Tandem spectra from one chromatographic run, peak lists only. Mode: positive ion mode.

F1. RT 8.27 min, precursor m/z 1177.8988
# mz, RelativeIntensity
357.2846, 100
358.2868, 23
375.2938, 10
339.2718, 4
359.2893, 3
376.2964, 3

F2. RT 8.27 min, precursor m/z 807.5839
# mz, RelativeIntensity
415.2873, 100
357.2835, 35
416.2896, 33
413.2703, 16
433.2951, 15
449.2638, 12
358.2880, 10
414.2724, 6
431.2518, 5
434.3028, 5

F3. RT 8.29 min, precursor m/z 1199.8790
# mz, RelativeIntensity
415.2871, 100
416.2899, 29
433.2978, 18
357.2822, 9
434.2996, 5
417.2916, 5
807.5787, 4
413.2701, 3
358.2840, 3
808.5898, 2

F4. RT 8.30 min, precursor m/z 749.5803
# mz, RelativeIntensity
437.1975, 100
177.0565, 68
145.0303, 30
357.2824, 28
257.0844, 15
438.2026, 14
358.2844, 13
449.2649, 12
355.1896, 11
178.0615, 10

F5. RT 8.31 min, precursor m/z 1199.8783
# mz, RelativeIntensity
415.2868, 100
416.2897, 26
433.2974, 16
357.2828, 11
807.5849, 6
434.3005, 5
417.2919, 5
358.2859, 5
808.5908, 3

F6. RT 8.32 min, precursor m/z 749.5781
# mz, RelativeIntensity
437.1989, 100
177.0573, 50
438.1999, 41
357.2830, 24
337.2369, 19
231.0675, 17
431.2469, 17
335.2190, 13
359.2222, 12
145.0299, 11

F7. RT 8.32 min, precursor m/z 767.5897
# mz, RelativeIntensity
357.2842, 100
358.2896, 28
437.1995, 28
146.0954, 17
438.2015, 15
353.1956, 14
215.1841, 13
339.2706, 13
351.2159, 13
247.1732, 12

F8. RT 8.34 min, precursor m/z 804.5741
# mz, RelativeIntensity
415.2859, 100
357.2814, 22
416.2883, 18
433.2966, 13
358.2842, 6
449.2573, 4
411.2547, 3
431.2505, 3
434.3041, 3

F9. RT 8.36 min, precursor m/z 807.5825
# mz, RelativeIntensity
415.2862, 100
416.2893, 27
433.2958, 11
357.2816, 8
417.2925, 4
434.2996, 3
358.2839, 3

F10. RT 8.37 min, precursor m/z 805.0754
# mz, RelativeIntensity
415.2860, 100
416.2886, 17
357.2819, 16
433.2958, 10
358.2854, 5
608.4272, 3
608.9247, 3

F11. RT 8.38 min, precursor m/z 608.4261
# mz, RelativeIntensity
357.2814, 100
449.2607, 58
431.2499, 38
358.2843, 38
467.2722, 15
450.2640, 11
413.2383, 9
247.1712, 8
215.1803, 8
432.2568, 8

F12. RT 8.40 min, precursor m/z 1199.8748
# mz, RelativeIntensity
415.2865, 100
416.2892, 26
807.5814, 13
433.2964, 11
808.5839, 8
417.2915, 4
434.2986, 3
809.5865, 2

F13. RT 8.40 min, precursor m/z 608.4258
# mz, RelativeIntensity
357.2821, 100
449.2610, 56
431.2517, 40
358.2843, 39
467.2711, 20
450.2621, 13
413.2385, 12
161.1345, 11
432.2520, 10
247.1728, 9

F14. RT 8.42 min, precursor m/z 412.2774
# mz, RelativeIntensity
119.0874, 100
357.2821, 64
358.2827, 30
135.0813, 21
215.1822, 16
107.0874, 16
163.1507, 16
147.1176, 14
133.1022, 10
195.1385, 10

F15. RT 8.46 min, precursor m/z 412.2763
# mz, RelativeIntensity
119.0872, 100
357.2818, 38
107.0885, 17
358.2856, 15
135.0820, 14
247.1698, 11
105.0733, 11
215.1803, 10
243.2113, 10
161.1347, 9

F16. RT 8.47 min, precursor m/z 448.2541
# mz, RelativeIntensity
132.0126, 100
131.0873, 34
388.2334, 31
173.1335, 23
402.2472, 22
448.2553, 21
98.0623, 20
119.0875, 19
117.0733, 18
389.2451, 16

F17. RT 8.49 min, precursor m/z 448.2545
# mz, RelativeIntensity
132.0131, 100
388.2326, 40
337.2567, 36
192.0285, 33
147.1187, 32
448.2557, 27
159.1198, 26
133.1037, 24
207.1422, 23
402.2509, 20

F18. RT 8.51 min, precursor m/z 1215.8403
# mz, RelativeIntensity
823.5449, 100
824.5474, 56
825.5437, 20
431.2519, 10
821.5302, 8
627.4020, 6
822.5373, 5
432.2615, 5
449.2589, 4
626.8812, 4

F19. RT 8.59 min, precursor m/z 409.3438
# mz, RelativeIntensity
357.2772, 100
358.2821, 54
135.1181, 37
133.1034, 35
161.1341, 30
147.1177, 29
109.1019, 29
355.2613, 25
338.2597, 21
215.1821, 21

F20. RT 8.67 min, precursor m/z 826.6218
# mz, RelativeIntensity
437.1953, 100
438.1993, 16
416.3179, 10
119.0871, 5
357.2813, 4
341.2870, 3
449.2573, 3
417.3202, 3
415.2145, 3
823.5441, 2

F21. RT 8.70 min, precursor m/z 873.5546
# mz, RelativeIntensity
437.1927, 100
438.1966, 31
459.3482, 12
299.2561, 9
460.3534, 9
438.2577, 7
437.2733, 6
334.1344, 6
627.9184, 6
337.2797, 6

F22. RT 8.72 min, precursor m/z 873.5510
# mz, RelativeIntensity
437.1954, 100
438.1993, 35
459.3455, 22
460.3509, 11
439.1989, 9
357.2812, 7
416.3092, 7
481.2300, 6
299.2685, 6
466.2891, 5

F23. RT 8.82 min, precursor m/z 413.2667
# mz, RelativeIntensity
119.0866, 100
135.0823, 16
413.2699, 14
107.0872, 14
133.0654, 12
120.0919, 10
136.0860, 8
105.0694, 7
371.1798, 7
104.0640, 7

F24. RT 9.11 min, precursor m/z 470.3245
# mz, RelativeIntensity
470.3210, 100
144.1011, 51
129.0719, 48
183.0635, 33
119.0857, 30
171.1137, 29
133.0677, 24
145.0985, 23
181.1022, 22
128.0595, 21

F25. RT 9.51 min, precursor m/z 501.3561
# mz, RelativeIntensity
501.3533, 100
499.3725, 35
367.6829, 23
155.0128, 21
419.2033, 20
213.1297, 19
358.2183, 18
376.2295, 17
186.0788, 17
339.1891, 16

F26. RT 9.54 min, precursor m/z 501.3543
# mz, RelativeIntensity
501.3562, 100
499.3654, 25
413.2351, 18
236.1455, 18
313.2671, 17
469.3780, 16
304.1484, 15
437.2233, 14
289.8983, 13
375.2245, 13

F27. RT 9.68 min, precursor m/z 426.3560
# mz, RelativeIntensity
426.3541, 100
355.2131, 24
356.2096, 21
144.1053, 21
327.1808, 19
337.2032, 17
356.2187, 17
402.2644, 14
338.2010, 13
163.1466, 13

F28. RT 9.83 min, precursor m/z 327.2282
# mz, RelativeIntensity
327.2274, 100
325.2140, 29
230.1572, 14
267.1622, 12
280.2629, 12
125.1359, 12
147.1125, 11
157.1060, 11
269.1603, 11
95.0875, 11

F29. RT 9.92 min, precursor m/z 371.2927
# mz, RelativeIntensity
177.0536, 100
145.0280, 48
137.0613, 33
133.1033, 21
222.0605, 18
147.1142, 18
253.0793, 17
146.0314, 16
136.0569, 16
135.1162, 15

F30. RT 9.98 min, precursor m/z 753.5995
# mz, RelativeIntensity
359.2927, 100
360.2961, 31
341.2819, 21
149.1317, 17
195.1371, 14
323.2715, 14
163.1471, 10
135.1161, 10
249.1835, 9
263.1993, 9

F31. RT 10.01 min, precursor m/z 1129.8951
# mz, RelativeIntensity
359.2929, 100
360.2957, 27
341.2823, 16
249.1829, 5
323.2721, 5
149.1320, 5
245.2259, 4
263.2017, 4
169.1214, 4
177.1635, 4

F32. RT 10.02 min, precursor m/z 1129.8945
# mz, RelativeIntensity
359.2929, 100
360.2949, 32
341.2824, 17
323.2714, 7
249.1821, 5
149.1320, 5
361.2978, 5
223.1671, 5
195.1362, 5
163.1468, 5

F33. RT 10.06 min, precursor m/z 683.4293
# mz, RelativeIntensity
683.4290, 100
287.2380, 6
355.2155, 5
195.1383, 4
319.2120, 4
553.2916, 4
535.2805, 4
137.0978, 3
359.2980, 3
385.3032, 3

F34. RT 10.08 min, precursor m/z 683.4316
# mz, RelativeIntensity
683.4305, 100
359.2820, 6
147.1147, 5
221.1399, 5
403.2812, 5
405.1656, 5
301.1384, 5
287.2740, 5
56.0270, 5
440.7661, 5

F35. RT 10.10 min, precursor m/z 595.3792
# mz, RelativeIntensity
595.3776, 100
319.2233, 40
301.1397, 31
313.1544, 17
320.2259, 10
327.2268, 4
171.1130, 4
299.1415, 4
302.1395, 4
321.2404, 3

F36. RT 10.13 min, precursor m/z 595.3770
# mz, RelativeIntensity
595.3774, 100
319.2223, 50
301.1384, 23
313.1526, 10
320.2247, 9
313.2098, 5
302.1436, 5
180.0917, 4
121.0997, 4
315.1834, 4

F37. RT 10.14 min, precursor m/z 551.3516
# mz, RelativeIntensity
551.3517, 100
413.2079, 4
327.2265, 4
357.2762, 3
473.3362, 3
301.1346, 3
363.2856, 3
163.0370, 3
382.3904, 3
157.0809, 2

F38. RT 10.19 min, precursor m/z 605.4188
# mz, RelativeIntensity
605.4202, 100
327.2263, 94
328.2297, 38
301.1352, 36
319.2209, 16
320.2312, 14
325.2076, 13
449.1983, 13
291.2328, 10
222.0542, 10

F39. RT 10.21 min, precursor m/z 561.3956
# mz, RelativeIntensity
561.3958, 100
359.2945, 6
347.1884, 6
267.1350, 5
208.1275, 5
393.2020, 5
188.0673, 5
187.0044, 4
205.1500, 4
193.9780, 4

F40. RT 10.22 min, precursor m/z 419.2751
# mz, RelativeIntensity
419.2751, 100
358.2793, 13
148.1195, 12
147.1158, 12
357.2725, 12
142.0643, 11
273.2098, 10
417.2557, 10
336.1895, 9
301.1432, 8

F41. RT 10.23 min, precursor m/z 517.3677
# mz, RelativeIntensity
517.3679, 100
277.2155, 6
417.2261, 6
365.1981, 5
445.5202, 5
401.2243, 5
281.0822, 5
414.2176, 5
123.0875, 5
177.0902, 5

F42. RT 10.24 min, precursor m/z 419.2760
# mz, RelativeIntensity
419.2744, 100
157.0986, 22
383.3470, 21
135.1153, 20
357.2771, 14
175.1497, 13
293.1288, 13
315.1768, 13
198.1372, 12
265.0642, 12

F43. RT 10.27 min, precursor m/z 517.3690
# mz, RelativeIntensity
517.3694, 100
432.2363, 17
417.2051, 15
252.0657, 14
415.2575, 14
415.2090, 13
415.2967, 13
416.1987, 13
337.0374, 12
269.0920, 12

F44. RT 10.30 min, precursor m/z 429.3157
# mz, RelativeIntensity
429.3170, 100
324.3210, 12
340.2225, 12
358.2399, 9
165.0871, 8
320.2962, 7
339.2151, 7
321.2082, 7
169.0279, 7
151.0783, 6

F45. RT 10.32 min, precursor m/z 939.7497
# mz, RelativeIntensity
639.4853, 100
640.4882, 42
357.2301, 32
339.2193, 22
375.2400, 14
641.4903, 10
358.2329, 8
340.2237, 4
376.2438, 3

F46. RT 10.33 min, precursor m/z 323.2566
# mz, RelativeIntensity
149.1336, 100
247.2402, 95
135.1183, 70
153.1284, 68
177.1625, 66
163.1469, 57
121.1005, 54
109.1009, 51
195.1735, 48
107.0870, 46

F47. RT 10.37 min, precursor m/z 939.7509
# mz, RelativeIntensity
639.4856, 100
640.4887, 41
357.2301, 37
339.2203, 22
375.2410, 15
358.2324, 9
641.4890, 9
340.2225, 4
376.2428, 3
339.1549, 2

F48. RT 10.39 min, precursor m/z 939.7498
# mz, RelativeIntensity
639.4857, 100
640.4882, 44
357.2298, 39
339.2193, 21
375.2405, 14
641.4914, 11
358.2327, 8
340.2195, 5
376.2420, 3
339.1581, 3

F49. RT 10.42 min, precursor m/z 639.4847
# mz, RelativeIntensity
357.2286, 100
339.2188, 86
375.2408, 28
321.2088, 22
340.2198, 20
639.4814, 19
358.2318, 19
376.2481, 13
341.2085, 11
323.2560, 9

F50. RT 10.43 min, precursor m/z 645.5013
# mz, RelativeIntensity
345.2367, 100
346.2393, 31
347.2392, 11
343.2256, 10
339.2159, 5
361.2143, 4
323.2542, 4
347.1525, 3
349.1733, 3
363.1966, 3

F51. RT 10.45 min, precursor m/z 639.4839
# mz, RelativeIntensity
339.2189, 100
357.2305, 98
321.2092, 30
639.4824, 27
375.2380, 25
341.2061, 22
358.2335, 19
340.2209, 19
359.2387, 11
342.2105, 8

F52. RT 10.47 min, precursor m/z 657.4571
# mz, RelativeIntensity
355.1907, 100
337.1788, 72
339.1811, 34
336.1729, 32
356.1943, 27
271.0826, 21
299.1122, 19
338.1833, 19
354.1915, 17
357.1941, 17

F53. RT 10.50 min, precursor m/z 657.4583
# mz, RelativeIntensity
355.1918, 100
337.1797, 77
336.1748, 40
338.1839, 30
356.1953, 29
339.1811, 28
299.1140, 25
271.0823, 21
357.1920, 16
199.0259, 13

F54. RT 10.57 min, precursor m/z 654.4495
# mz, RelativeIntensity
355.1911, 100
337.1786, 75
336.1752, 52
338.1816, 24
354.1915, 21
356.1938, 20
339.1795, 18
357.1907, 15
335.1679, 14
299.1113, 14

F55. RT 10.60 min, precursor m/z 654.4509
# mz, RelativeIntensity
355.1912, 100
337.1793, 79
336.1740, 61
354.1875, 25
339.1820, 21
356.1931, 21
357.1927, 20
299.1128, 18
338.1825, 18
271.0863, 15

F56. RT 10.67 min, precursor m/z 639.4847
# mz, RelativeIntensity
343.2211, 100
355.2152, 34
357.2270, 27
339.2203, 26
344.2234, 22
337.2016, 22
373.2249, 16
356.2167, 9
321.2388, 9
341.2072, 8

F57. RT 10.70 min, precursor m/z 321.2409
# mz, RelativeIntensity
321.2380, 100
287.2395, 28
201.1617, 21
269.2176, 21
159.1142, 13
139.1141, 13
121.1044, 12
150.1403, 12
137.1310, 12
62.9789, 11

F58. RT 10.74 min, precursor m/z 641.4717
# mz, RelativeIntensity
343.2213, 100
344.2243, 15
321.2384, 15
341.2025, 8
345.2360, 7
356.2176, 6
357.2367, 6
337.2032, 5
639.4202, 5
355.2107, 5

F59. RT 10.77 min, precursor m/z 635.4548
# mz, RelativeIntensity
355.2159, 100
337.2033, 73
321.2397, 64
373.2251, 51
356.2144, 44
635.4620, 36
327.2299, 25
338.2040, 25
328.2290, 23
374.2262, 22

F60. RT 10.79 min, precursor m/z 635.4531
# mz, RelativeIntensity
355.2131, 100
337.2033, 70
373.2265, 58
321.2394, 46
327.2305, 42
635.4548, 42
356.2178, 33
328.2321, 27
335.1258, 27
338.2043, 23

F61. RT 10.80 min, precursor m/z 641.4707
# mz, RelativeIntensity
343.2212, 100
321.2346, 43
344.2236, 36
356.2131, 16
341.2042, 16
327.2321, 11
337.2014, 10
521.2435, 9
322.2386, 8
341.2562, 7

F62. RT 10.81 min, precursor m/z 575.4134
# mz, RelativeIntensity
575.4110, 100
321.2408, 9
373.2172, 6
301.1447, 5
211.1467, 5
145.0299, 5
124.0865, 4
482.7441, 4
138.9829, 4
352.3003, 4

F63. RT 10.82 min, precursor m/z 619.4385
# mz, RelativeIntensity
321.2391, 100
322.2426, 19
619.4373, 9
323.2431, 3

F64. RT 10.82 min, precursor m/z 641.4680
# mz, RelativeIntensity
343.2181, 100
327.2205, 25
344.2254, 24
321.2371, 22
341.2056, 17
345.2284, 13
342.2129, 12
341.1670, 12
322.2380, 9
377.2313, 9

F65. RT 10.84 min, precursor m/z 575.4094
# mz, RelativeIntensity
575.4103, 100
301.1452, 8
277.2189, 8
373.2305, 6
441.1636, 6
321.2403, 6
322.2457, 5
110.0593, 5
99.0808, 5
373.1614, 5

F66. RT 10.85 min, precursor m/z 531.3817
# mz, RelativeIntensity
531.3853, 100
321.2419, 7
351.1780, 7
137.0586, 5
181.0883, 4
343.2241, 4
440.2497, 4
82.9804, 4
419.4517, 4
448.9886, 4

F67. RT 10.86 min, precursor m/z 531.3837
# mz, RelativeIntensity
531.3855, 100
337.2097, 5
355.2217, 5
112.1249, 4
235.1018, 4
343.2183, 4
110.1114, 4
144.0809, 4
210.9646, 4
441.8943, 4

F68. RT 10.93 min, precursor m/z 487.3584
# mz, RelativeIntensity
487.3612, 100
484.3483, 9
195.0400, 8
485.3225, 8
322.3137, 7
155.0078, 7
347.1889, 7
321.2137, 6
217.9156, 6
321.2854, 6

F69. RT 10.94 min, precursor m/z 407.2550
# mz, RelativeIntensity
169.0239, 100
113.0007, 45
335.1628, 13
277.1374, 13
344.2397, 13
202.0362, 13
99.9891, 12
51.0359, 12
280.0970, 12
332.9961, 11

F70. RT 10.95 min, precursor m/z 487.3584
# mz, RelativeIntensity
487.3584, 100
485.3146, 14
397.2762, 12
485.3770, 12
97.0671, 9
113.0425, 9
337.2023, 9
215.0145, 9
338.2179, 9
176.0155, 8

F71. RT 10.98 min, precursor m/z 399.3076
# mz, RelativeIntensity
399.3070, 100
397.2701, 11
168.0217, 10
337.2027, 9
321.2474, 9
355.2155, 8
181.0296, 8
205.0160, 8
227.0499, 8
357.2086, 8

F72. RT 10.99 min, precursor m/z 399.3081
# mz, RelativeIntensity
399.3072, 100
355.2148, 9
140.9960, 7
202.1236, 7
335.1230, 7
364.9666, 7
394.9741, 7
171.9411, 7
232.0641, 7
170.9910, 6

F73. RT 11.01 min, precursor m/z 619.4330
# mz, RelativeIntensity
321.2393, 100
327.2309, 31
619.4383, 31
322.2433, 20
477.9960, 20
475.9965, 17
540.0004, 13
131.0841, 12
319.2147, 12
315.2282, 12

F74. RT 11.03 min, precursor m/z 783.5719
# mz, RelativeIntensity
357.2769, 100
355.2631, 88
356.2657, 45
358.2806, 42
373.2696, 40
711.5329, 18
339.2790, 17
371.2630, 17
319.1959, 16
285.1896, 15

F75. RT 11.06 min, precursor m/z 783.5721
# mz, RelativeIntensity
357.2756, 100
355.2633, 86
321.2440, 30
356.2613, 29
358.2798, 26
373.2728, 22
184.0760, 20
120.0937, 20
712.5294, 18
327.3003, 18

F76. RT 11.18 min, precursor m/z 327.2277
# mz, RelativeIntensity
327.2281, 100
154.1357, 12
197.1331, 11
148.0886, 9
325.2146, 9
151.1126, 9
149.0258, 8
176.9819, 8
225.0803, 8
287.8105, 8

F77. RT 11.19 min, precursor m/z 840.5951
# mz, RelativeIntensity
412.2827, 100
413.2862, 33
337.2535, 24
430.2926, 13
213.1625, 10
414.2979, 8
319.2406, 8
210.1397, 7
824.5900, 7
483.0933, 6

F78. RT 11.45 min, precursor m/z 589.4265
# mz, RelativeIntensity
589.4298, 100
301.1396, 20
266.9641, 13
215.0522, 10
422.2817, 9
201.1273, 9
515.5447, 9
111.0415, 9
305.1755, 9
447.1205, 9

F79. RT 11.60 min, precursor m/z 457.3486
# mz, RelativeIntensity
457.3508, 100
137.0610, 14
189.1610, 12
411.3667, 11
161.1330, 11
147.1137, 10
163.1467, 10
193.0299, 10
275.2412, 9
229.1905, 9

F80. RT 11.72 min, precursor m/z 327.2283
# mz, RelativeIntensity
327.2282, 100
131.0854, 29
185.1326, 26
173.1320, 23
201.1659, 23
325.2151, 23
107.0842, 21
145.1042, 21
133.1010, 20
105.0695, 18

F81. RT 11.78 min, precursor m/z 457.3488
# mz, RelativeIntensity
457.3467, 100
361.2135, 21
170.9948, 20
336.1740, 17
189.1638, 16
166.9887, 14
189.1967, 14
294.9634, 14
411.3564, 14
343.2008, 13

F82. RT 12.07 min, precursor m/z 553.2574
# mz, RelativeIntensity
553.2540, 100
419.1724, 13
213.0487, 11
189.0927, 10
140.0159, 10
147.1152, 10
145.0900, 9
364.0447, 9
410.7450, 9
258.8842, 9

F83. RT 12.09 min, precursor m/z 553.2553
# mz, RelativeIntensity
553.2562, 100
419.1840, 14
420.1796, 11
219.1764, 9
239.1519, 9
221.1140, 9
264.0301, 9
319.1989, 8
233.0739, 8
120.0306, 8

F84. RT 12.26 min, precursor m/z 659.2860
# mz, RelativeIntensity
659.2860, 100
639.3090, 10
583.2521, 9
337.0129, 8
512.0266, 8
657.2184, 7
348.9099, 7
357.2690, 7
484.1869, 6
585.2675, 6

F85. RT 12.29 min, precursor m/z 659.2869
# mz, RelativeIntensity
659.2855, 100
639.3118, 10
583.2438, 10
361.1444, 7
328.2470, 6
335.2562, 6
158.9706, 6
259.8928, 5
615.6820, 5
353.2003, 5

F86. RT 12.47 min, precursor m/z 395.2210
# mz, RelativeIntensity
174.9896, 100
173.0098, 86
170.9953, 84
158.9956, 70
189.0055, 69
184.9850, 58
199.0013, 54
313.1647, 52
199.0256, 50
185.0079, 49

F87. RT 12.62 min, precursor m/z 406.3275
# mz, RelativeIntensity
360.3222, 100
406.3308, 52
361.3208, 39
360.3749, 23
243.0961, 17
229.0548, 17
98.0959, 17
311.1736, 16
188.1506, 16
339.2157, 16

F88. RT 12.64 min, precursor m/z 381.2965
# mz, RelativeIntensity
185.0106, 100
170.9944, 89
189.0054, 75
174.9890, 65
184.9857, 56
199.0258, 53
199.0010, 46
167.0375, 37
203.0212, 36
187.0057, 34

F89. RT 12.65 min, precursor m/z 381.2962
# mz, RelativeIntensity
170.9948, 100
174.9893, 92
189.0044, 88
185.0109, 86
199.0241, 59
203.0184, 46
131.0010, 43
143.0005, 40
184.9839, 37
191.0038, 36

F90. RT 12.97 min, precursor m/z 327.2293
# mz, RelativeIntensity
327.2290, 100
233.8998, 22
217.8834, 18
251.9089, 17
261.8917, 15
230.8828, 15
220.8666, 15
222.8602, 14
243.8881, 12
115.9652, 12

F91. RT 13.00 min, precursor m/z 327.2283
# mz, RelativeIntensity
327.2275, 100
194.8730, 22
210.8831, 18
238.8837, 17
325.2155, 15
261.8963, 15
233.8981, 14
203.8655, 14
230.8922, 14
215.8870, 13

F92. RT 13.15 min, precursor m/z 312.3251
# mz, RelativeIntensity
312.3239, 100
310.3079, 39
256.2636, 15
170.2225, 13
135.9717, 13
164.8736, 12
83.9792, 12
145.0154, 12
216.8662, 12
193.1043, 12

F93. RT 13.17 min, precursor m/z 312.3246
# mz, RelativeIntensity
312.3250, 100
310.3119, 51
256.2572, 17
213.1238, 17
271.1930, 13
160.0748, 12
93.0768, 12
189.1498, 12
128.1062, 12
218.8759, 12

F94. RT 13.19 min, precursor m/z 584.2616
# mz, RelativeIntensity
299.1379, 100
286.1304, 28
300.1422, 20
301.1494, 8
287.1350, 7
297.1219, 5
298.1277, 5
227.1183, 4
271.1459, 4
271.1061, 4

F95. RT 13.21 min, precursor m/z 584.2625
# mz, RelativeIntensity
299.1382, 100
286.1302, 30
300.1415, 23
297.1224, 10
227.1179, 7
269.1013, 6
584.2590, 6
301.1488, 6
287.1357, 5
569.2343, 4

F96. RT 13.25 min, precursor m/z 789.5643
# mz, RelativeIntensity
789.5610, 100
415.2761, 9
397.2736, 7
184.0738, 5
416.2819, 4
358.2783, 3
787.6052, 3
398.2786, 2
695.2640, 2
357.2757, 2

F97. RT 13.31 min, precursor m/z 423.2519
# mz, RelativeIntensity
170.9941, 100
173.0121, 91
158.9963, 60
184.9863, 57
199.0226, 56
359.2132, 55
174.9934, 53
185.0104, 52
167.0363, 50
191.0002, 45

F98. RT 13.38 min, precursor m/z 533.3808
# mz, RelativeIntensity
533.3826, 100
264.2674, 20
195.1004, 15
251.1298, 15
310.0008, 13
113.0236, 12
351.1897, 12
517.0721, 12
397.1267, 12
182.9955, 11

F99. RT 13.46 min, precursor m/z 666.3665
# mz, RelativeIntensity
621.3079, 100
509.1839, 37
565.2452, 34
622.3093, 30
453.1203, 25
279.1148, 19
510.1828, 16
215.1390, 13
335.1770, 13
623.3177, 13

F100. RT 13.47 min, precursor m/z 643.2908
# mz, RelativeIntensity
643.2892, 100
640.4332, 10
279.1561, 9
229.0911, 8
236.0387, 7
309.1260, 7
171.1158, 7
260.9799, 7
397.3480, 7
239.9207, 7

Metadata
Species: Homo sapiens
Instrument: maXis
Study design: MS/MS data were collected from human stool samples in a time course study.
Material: stool
Method: maXis instrument, MS/MS
Title: Human Stool Study from Human Stool
